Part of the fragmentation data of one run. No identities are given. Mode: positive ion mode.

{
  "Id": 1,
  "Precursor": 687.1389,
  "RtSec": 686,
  "mz": [389.252, 409.267, 438.291, 447.293, 467.311, 496.335, 505.341, 621.419, 679.458, 687.138],
  "intensity": [4, 4, 4, 4, 4, 3, 3, 3, 3, 100]
}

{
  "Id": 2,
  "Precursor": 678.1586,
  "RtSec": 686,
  "mz": [337.106, 338.109, 365.138, 409.264, 438.288, 447.295, 467.308, 496.327, 505.337, 554.380],
  "intensity": [34, 14, 100, 18, 22, 14, 18, 14, 14, 14]
}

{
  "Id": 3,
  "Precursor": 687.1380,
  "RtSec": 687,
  "mz": [380.247, 409.266, 438.291, 447.295, 467.311, 496.328, 525.350, 621.418, 679.463, 687.138],
  "intensity": [3, 3, 5, 4, 4, 3, 3, 4, 4, 100]
}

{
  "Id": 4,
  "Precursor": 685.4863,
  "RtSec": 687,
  "mz": [409.267, 438.292, 447.297, 467.310, 496.328, 505.336, 525.349, 563.374, 621.418, 679.463],
  "intensity": [60, 100, 71, 69, 75, 65, 61, 58, 52, 76]
}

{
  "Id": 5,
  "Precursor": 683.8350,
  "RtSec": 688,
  "mz": [380.248, 389.252, 409.271, 438.288, 447.293, 467.310, 496.333, 505.336, 621.420, 679.466],
  "intensity": [50, 52, 54, 100, 52, 63, 48, 68, 46, 65]
}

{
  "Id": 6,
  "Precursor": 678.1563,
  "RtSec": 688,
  "mz": [337.106, 365.138, 366.142, 380.247, 389.253, 409.269, 438.288, 447.294, 467.310, 496.331],
  "intensity": [60, 100, 20, 18, 18, 23, 36, 20, 26, 23]
}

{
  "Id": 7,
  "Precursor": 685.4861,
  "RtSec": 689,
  "mz": [389.253, 409.268, 438.291, 447.294, 467.312, 496.329, 505.333, 563.377, 621.416, 679.461],
  "intensity": [75, 100, 67, 78, 54, 76, 67, 55, 66, 71]
}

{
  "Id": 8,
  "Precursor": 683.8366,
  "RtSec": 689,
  "mz": [351.226, 389.254, 409.269, 438.291, 447.296, 467.311, 496.834, 505.339, 563.380, 621.419],
  "intensity": [46, 79, 76, 83, 80, 100, 47, 70, 69, 56]
}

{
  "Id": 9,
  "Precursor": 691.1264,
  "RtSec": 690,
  "mz": [174.072, 365.149, 447.289, 686.797, 687.137, 687.472, 687.806, 688.142, 688.473, 688.812],
  "intensity": [2, 3, 2, 2, 12, 100, 77, 47, 11, 3]
}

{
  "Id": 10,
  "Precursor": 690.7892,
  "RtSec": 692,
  "mz": [305.091, 686.805, 687.139, 687.471, 687.806, 688.142, 688.474, 688.810],
  "intensity": [2, 8, 81, 100, 59, 24, 8, 3]
}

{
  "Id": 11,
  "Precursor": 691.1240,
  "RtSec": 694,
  "mz": [190.902, 203.095, 232.112, 687.136, 687.471, 687.804, 688.144, 688.229, 688.476, 688.800],
  "intensity": [3, 4, 3, 20, 100, 81, 44, 5, 8, 5]
}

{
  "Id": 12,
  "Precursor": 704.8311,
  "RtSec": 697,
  "mz": [351.224, 365.138, 366.141, 380.242, 389.251, 409.264, 438.289, 447.297, 467.299, 496.333],
  "intensity": [10, 100, 24, 12, 18, 13, 14, 17, 18, 15]
}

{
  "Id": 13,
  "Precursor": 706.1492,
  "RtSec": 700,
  "mz": [365.137, 366.140, 409.269, 438.288, 447.292, 467.307, 496.329, 554.370, 679.462, 706.150],
  "intensity": [23, 5, 7, 5, 4, 6, 6, 4, 4, 100]
}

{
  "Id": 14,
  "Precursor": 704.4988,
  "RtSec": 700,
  "mz": [365.136, 380.250, 409.271, 438.290, 467.310, 496.333, 505.332, 563.376, 621.427, 679.459],
  "intensity": [100, 26, 30, 31, 23, 24, 18, 23, 19, 23]
}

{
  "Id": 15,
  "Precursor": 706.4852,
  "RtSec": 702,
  "mz": [365.137, 366.137, 438.287, 447.293, 467.307, 467.810, 496.328, 563.377, 679.467, 706.485],
  "intensity": [13, 3, 5, 6, 6, 4, 3, 4, 4, 100]
}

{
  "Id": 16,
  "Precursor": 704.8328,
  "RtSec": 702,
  "mz": [365.137, 389.251, 409.268, 438.286, 447.300, 467.309, 525.356, 563.370, 621.416, 679.459],
  "intensity": [100, 39, 38, 55, 32, 33, 34, 31, 35, 38]
}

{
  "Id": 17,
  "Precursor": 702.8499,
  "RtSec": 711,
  "mz": [380.248, 389.252, 409.269, 438.289, 447.295, 467.309, 467.812, 496.331, 525.351, 679.462],
  "intensity": [65, 49, 61, 100, 66, 79, 52, 59, 63, 67]
}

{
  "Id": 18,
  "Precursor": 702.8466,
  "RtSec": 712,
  "mz": [365.136, 389.253, 409.267, 438.287, 447.296, 467.307, 496.328, 505.336, 525.350, 679.459],
  "intensity": [92, 71, 83, 91, 83, 100, 88, 72, 97, 70]
}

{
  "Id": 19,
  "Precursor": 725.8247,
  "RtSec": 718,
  "mz": [186.121, 215.145, 351.220, 380.746, 409.271, 438.284, 466.296, 505.337, 679.458, 725.830],
  "intensity": [5, 5, 5, 4, 5, 5, 4, 5, 4, 100]
}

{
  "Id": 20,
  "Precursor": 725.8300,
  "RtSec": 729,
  "mz": [158.963, 200.951, 216.923, 226.953, 252.878, 320.863, 388.851, 456.845, 496.328, 725.829],
  "intensity": [3, 2, 2, 7, 4, 6, 3, 2, 2, 100]
}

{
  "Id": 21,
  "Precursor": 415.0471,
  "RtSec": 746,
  "mz": [105.033, 149.059, 150.061, 150.985, 168.995, 195.009, 212.985, 239.000, 283.026, 284.029],
  "intensity": [28, 100, 9, 10, 6, 11, 15, 20, 23, 6]
}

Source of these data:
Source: Homo sapiens
Acquired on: maXis
Study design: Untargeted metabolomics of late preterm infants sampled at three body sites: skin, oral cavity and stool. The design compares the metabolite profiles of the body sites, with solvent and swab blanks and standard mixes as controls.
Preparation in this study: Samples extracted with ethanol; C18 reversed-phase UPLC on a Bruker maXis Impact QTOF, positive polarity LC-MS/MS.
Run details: method: C18 RP-UPLC maXis Impact positive mode; clinical group: healthy late preterm infant; material: skin swab
